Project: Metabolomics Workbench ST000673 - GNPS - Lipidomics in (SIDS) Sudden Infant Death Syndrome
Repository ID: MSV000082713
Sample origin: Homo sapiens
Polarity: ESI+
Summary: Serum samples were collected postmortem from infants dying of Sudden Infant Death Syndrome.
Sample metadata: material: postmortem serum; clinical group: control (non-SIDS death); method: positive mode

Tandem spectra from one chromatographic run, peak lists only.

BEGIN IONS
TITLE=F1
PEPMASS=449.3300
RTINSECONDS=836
59.0635 100
88.1131 4
102.1277 5
348.1531 4
350.3419 4
366.1787 6
366.2090 4
389.0314 4
405.0354 4
407.1842 4
END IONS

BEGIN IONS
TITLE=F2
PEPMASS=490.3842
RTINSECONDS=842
83.0873 4
88.1140 9
100.1129 60
389.1931 4
391.2798 4
395.2332 3
455.3350 3
473.2811 4
473.3286 7
490.3876 100
END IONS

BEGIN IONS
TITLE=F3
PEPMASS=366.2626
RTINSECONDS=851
88.1133 88
201.0452 10
223.1065 4
279.0925 100
282.1807 3
324.1914 2
331.2519 6
349.2880 3
366.2623 28
END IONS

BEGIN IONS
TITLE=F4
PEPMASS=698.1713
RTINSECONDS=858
521.1377 12
594.1672 20
638.1574 100
656.1682 9
698.1783 58
END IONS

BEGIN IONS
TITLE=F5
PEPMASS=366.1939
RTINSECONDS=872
88.1132 60
201.0463 11
223.1058 4
279.0927 100
324.1920 3
331.2560 4
366.1990 32
END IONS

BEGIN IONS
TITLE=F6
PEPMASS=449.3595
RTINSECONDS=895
59.0631 100
88.1137 3
102.1298 2
368.3326 5
432.3170 2
END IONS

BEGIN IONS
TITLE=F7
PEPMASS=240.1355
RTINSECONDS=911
85.0410 24
127.0868 50
149.0232 11
158.0110 4
180.9770 10
195.1214 5
198.0878 7
198.1213 5
223.1173 7
240.1345 100
END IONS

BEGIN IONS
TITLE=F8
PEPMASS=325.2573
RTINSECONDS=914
84.0823 7
88.1133 100
208.1687 12
223.1065 18
224.1058 9
238.1553 20
242.1843 13
264.9859 24
266.1844 8
308.2614 9
END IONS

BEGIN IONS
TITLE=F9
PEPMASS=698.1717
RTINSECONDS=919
521.1375 12
594.1670 20
638.1567 100
656.1630 9
698.1765 60
END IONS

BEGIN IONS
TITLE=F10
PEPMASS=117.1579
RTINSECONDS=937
58.0685 8
59.0714 6
72.0830 4
73.0860 5
74.0985 68
75.1018 100
END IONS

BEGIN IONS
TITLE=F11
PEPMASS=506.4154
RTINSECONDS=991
74.0994 2
88.1133 22
116.1435 100
506.4209 40
END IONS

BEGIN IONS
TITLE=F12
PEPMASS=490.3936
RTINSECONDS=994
83.0865 4
88.1134 8
100.1130 55
149.0236 2
361.2103 2
391.2831 2
395.2245 2
455.3380 4
473.3272 3
490.3878 100
END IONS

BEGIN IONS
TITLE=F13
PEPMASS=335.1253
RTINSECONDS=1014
88.1131 10
105.0260 1
116.1436 6
133.9828 1
149.0229 4
205.9202 1
247.0237 1
252.1328 1
256.9633 2
335.1242 100
END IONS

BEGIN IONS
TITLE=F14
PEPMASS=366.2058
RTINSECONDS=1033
88.1135 58
201.0458 10
223.1066 4
279.0930 100
282.1816 3
324.1896 3
331.2523 4
END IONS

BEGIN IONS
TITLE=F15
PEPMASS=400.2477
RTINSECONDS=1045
74.0991 4
88.1133 100
102.1274 2
271.1532 9
341.1798 2
365.2216 2
365.3409 2
382.3162 5
383.2798 12
400.2487 51
END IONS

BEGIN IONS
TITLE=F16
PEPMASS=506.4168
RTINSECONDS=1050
74.0985 2
88.1132 25
102.1288 3
116.1438 100
506.4205 43
END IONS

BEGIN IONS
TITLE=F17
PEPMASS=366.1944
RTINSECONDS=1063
88.1132 50
201.0453 11
223.1072 3
279.0931 100
282.1822 3
331.2551 3
366.1987 34
END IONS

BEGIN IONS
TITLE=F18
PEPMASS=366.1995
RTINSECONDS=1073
88.1136 29
201.0430 7
223.1063 9
279.0938 100
296.9135 8
314.9252 9
324.1594 4
331.9474 7
348.9797 5
366.2021 45
END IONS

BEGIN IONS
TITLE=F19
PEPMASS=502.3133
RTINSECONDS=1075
88.0782 6
88.1138 35
133.0934 3
284.8688 11
306.8496 3
404.8170 22
439.8429 2
442.7626 13
485.3245 10
502.3127 100
END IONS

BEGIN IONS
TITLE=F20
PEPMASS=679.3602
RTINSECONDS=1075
59.0618 5
442.7560 15
617.1868 9
618.1774 9
619.1367 12
619.1785 100
619.2078 14
620.1797 12
649.1603 17
679.3653 40
END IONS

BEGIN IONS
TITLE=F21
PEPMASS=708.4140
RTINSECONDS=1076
88.1136 8
534.7714 12
593.5062 43
619.1801 9
646.1918 7
648.1469 11
648.1870 11
672.7291 8
690.6846 6
708.4136 100
END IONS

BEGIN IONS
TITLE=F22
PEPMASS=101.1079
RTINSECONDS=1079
55.0546 1
55.0625 2
56.0585 8
59.0628 43
59.0843 4
60.0468 2
84.0888 13
101.1094 100
END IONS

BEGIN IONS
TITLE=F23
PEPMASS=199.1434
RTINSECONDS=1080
54.9904 12
98.9760 82
115.0473 10
140.0016 17
157.0977 24
157.1334 7
157.9747 30
158.0133 42
180.9789 14
199.1442 100
END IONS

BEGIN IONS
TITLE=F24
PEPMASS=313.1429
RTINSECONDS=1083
91.0559 75
149.0233 100
205.0853 31
212.1284 3
239.0727 5
254.1493 4
271.1700 3
296.1566 4
296.2335 3
313.1459 53
END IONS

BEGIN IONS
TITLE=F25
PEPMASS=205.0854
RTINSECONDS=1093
118.0873 54
127.9534 49
163.0459 56
163.9683 59
169.9645 89
170.0887 79
170.9700 95
186.9951 83
187.0869 50
188.0930 100
END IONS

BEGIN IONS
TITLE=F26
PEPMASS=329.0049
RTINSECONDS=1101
98.9852 100
174.9917 36
176.9879 22
250.9965 20
252.9939 45
255.1204 8
270.1468 8
312.1525 8
312.2183 10
329.0055 77
END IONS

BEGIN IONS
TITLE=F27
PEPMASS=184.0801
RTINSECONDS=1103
59.0637 6
82.9991 100
84.0827 20
101.0087 56
101.1080 40
124.0250 62
143.0198 17
143.0560 41
166.0600 7
184.0804 30
END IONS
